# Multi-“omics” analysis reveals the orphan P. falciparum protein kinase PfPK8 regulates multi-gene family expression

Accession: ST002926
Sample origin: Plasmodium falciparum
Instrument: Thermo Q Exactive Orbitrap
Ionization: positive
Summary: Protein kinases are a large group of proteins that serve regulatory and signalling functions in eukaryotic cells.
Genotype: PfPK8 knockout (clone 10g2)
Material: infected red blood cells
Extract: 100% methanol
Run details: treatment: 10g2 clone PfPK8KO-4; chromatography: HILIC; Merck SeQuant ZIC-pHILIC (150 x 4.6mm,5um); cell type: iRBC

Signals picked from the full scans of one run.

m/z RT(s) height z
139.075 489 1.2e5 -
865.580 490 2.7e5 -
340.225 490 2.6e5 -
311.143 490 1.9e5 -
531.256 491 7.3e5 1
693.526 491 2.1e5 -
100.112 491 1.3e5 -
312.363 491 1.3e5 -
340.304 492 2.8e5 -
813.546 492 2.0e5 -
884.613 492 1.9e5 -
419.315 492 1.4e5 -
196.133 492 1.3e5 -
717.526 493 2.5e5 -
148.043 493 2.2e5 -
799.669 493 1.2e5 -
403.198 494 9.7e5 -
100.076 494 6.2e5 -
692.522 494 4.1e5 -
854.575 494 2.6e5 -
195.123 494 2.2e5 -
220.137 494 2.0e5 -
412.304 494 1.8e5 -
667.340 494 1.8e5 -
90.409 494 1.5e5 -
896.768 494 1.4e5 -
87.840 494 1.3e5 -
320.207 494 1.2e5 -
447.187 494 1.2e5 -
812.544 495 4.2e5 -
786.529 495 1.4e5 -
400.198 496 1.3e5 -
575.246 497 2.3e5 -
269.194 497 1.2e5 -
340.303 498 4.4e5 -
766.538 498 2.0e5 -
404.201 498 2.0e5 -
453.319 498 2.0e5 -
206.102 498 1.5e5 -
87.624 498 1.5e5 -
300.706 498 1.3e5 -
348.774 498 1.3e5 -
349.248 498 1.3e5 -
315.284 498 1.2e5 -
752.559 499 1.9e5 -
601.318 499 1.5e5 -
158.154 500 1.4e5 -
298.151 500 1.2e5 -
336.202 501 1.4e5 -
698.543 501 1.3e5 -
385.191 502 1.8e5 -
87.624 502 1.4e5 -
211.133 502 1.2e5 -
668.343 502 1.2e5 -
223.097 504 3.6e5 -
887.561 504 1.6e5 -
186.136 504 1.5e5 -
130.086 504 1.3e5 -
177.127 505 4.4e5 -
241.155 505 1.4e5 -
146.100 505 1.4e5 -
90.409 505 1.3e5 -
251.070 506 2.0e5 -
412.304 506 1.8e5 -
221.176 506 1.2e5 -
149.023 507 9.2e5 -
384.187 507 8.3e5 -
768.552 507 5.2e5 -
340.303 507 4.2e5 2
740.521 507 2.7e5 -
340.204 507 2.7e5 -
721.554 507 2.3e5 -
90.633 507 1.9e5 -
453.411 507 1.6e5 -
187.144 507 1.5e5 -
881.594 507 1.5e5 -
97.065 507 1.4e5 -
227.200 507 1.3e5 -
246.145 508 2.3e5 -
133.072 508 1.5e5 -
155.107 508 1.3e5 -
239.075 510 2.4e5 -
294.207 510 1.3e5 -
90.409 510 1.3e5 -
87.840 510 1.2e5 -
187.126 511 1.6e5 -
235.913 511 1.5e5 -
194.084 511 1.4e5 -
440.250 512 7.6e5 -
290.160 512 2.2e5 -
114.091 512 1.4e5 -
90.055 513 1.3e5 -
161.081 513 1.2e5 -
340.215 514 5.0e5 2
179.107 514 4.4e5 -
161.096 514 3.1e5 -
457.233 514 3.1e5 -
235.689 514 2.6e5 -
251.164 514 2.5e5 -
453.275 514 2.2e5 -
192.138 514 2.2e5 -
90.633 514 2.0e5 -
340.317 514 1.9e5 -
274.165 514 1.9e5 -
200.098 514 1.8e5 -
212.112 514 1.7e5 -
304.176 514 1.5e5 -
87.624 514 1.5e5 -
216.179 514 1.4e5 -
196.105 514 1.3e5 -
212.073 514 1.2e5 -
418.201 515 7.4e5 -
100.076 515 7.4e5 -
146.081 515 6.6e5 -
132.065 515 4.9e5 -
144.138 515 4.4e5 -
300.203 515 4.4e5 2
130.966 515 3.1e5 -
217.107 515 2.9e5 -
220.118 515 2.5e5 -
762.529 515 2.4e5 -
113.060 515 1.8e5 -
206.139 515 1.5e5 -
302.565 515 1.5e5 -
90.409 515 1.4e5 -
246.133 515 1.4e5 -
162.076 515 1.3e5 -
838.555 515 1.3e5 -
276.196 516 2.1e5 -
261.145 516 1.9e5 -
741.524 516 1.4e5 -
116.071 517 3.2e5 -
100.112 517 2.1e5 -
234.077 517 1.3e5 -
195.065 517 1.2e5 -
239.066 518 1.6e5 -
186.136 518 1.2e5 -
600.405 519 1.4e5 -
426.234 519 1.3e5 -
875.788 520 1.5e5 -
419.203 520 1.5e5 -
219.098 521 2.1e5 -
362.217 521 1.5e5 -
249.108 521 1.5e5 -
284.331 522 8.1e5 -
100.076 522 7.5e5 -
177.091 522 2.0e5 -
272.161 522 2.0e5 -
625.283 522 1.4e5 -
134.081 522 1.4e5 -
300.278 522 1.2e5 -
387.188 523 3.6e5 -
377.145 523 3.4e5 -
200.201 523 3.2e5 -
599.401 524 3.7e5 -
454.848 524 1.6e5 -
470.322 524 1.5e5 -
902.814 524 1.4e5 -
326.280 524 1.3e5 -
183.102 524 1.2e5 -
340.303 525 5.4e5 2
247.144 525 3.5e5 -
172.170 525 2.6e5 -
453.411 525 2.5e5 -
351.251 525 2.2e5 -
278.065 525 1.9e5 -
441.253 525 1.9e5 -
90.633 525 1.9e5 -
812.671 525 1.8e5 -
484.243 525 1.6e5 -
540.248 525 1.5e5 -
389.255 525 1.4e5 -
300.706 525 1.3e5 -
163.075 525 1.2e5 -
785.654 526 2.1e5 -
99.091 526 2.0e5 -
279.060 526 1.7e5 -
194.085 526 1.4e5 -
248.149 527 3.0e5 -
298.347 527 2.3e5 -
224.128 527 1.7e5 -
329.244 527 1.5e5 -
88.076 527 1.4e5 -
112.039 527 1.2e5 -
104.071 528 4.5e5 -
169.086 528 4.4e5 -
100.112 528 1.8e5 -
199.217 528 1.5e5 -
181.122 528 1.3e5 -
348.774 529 1.5e5 -
499.243 529 1.4e5 -
357.238 531 1.5e5 -
146.100 531 1.4e5 -
409.211 532 3.6e5 -
285.335 532 2.1e5 -
150.112 532 1.5e5 -
344.165 533 3.0e5 -
244.202 533 1.8e5 -
348.757 533 1.6e5 -
263.084 533 1.4e5 -
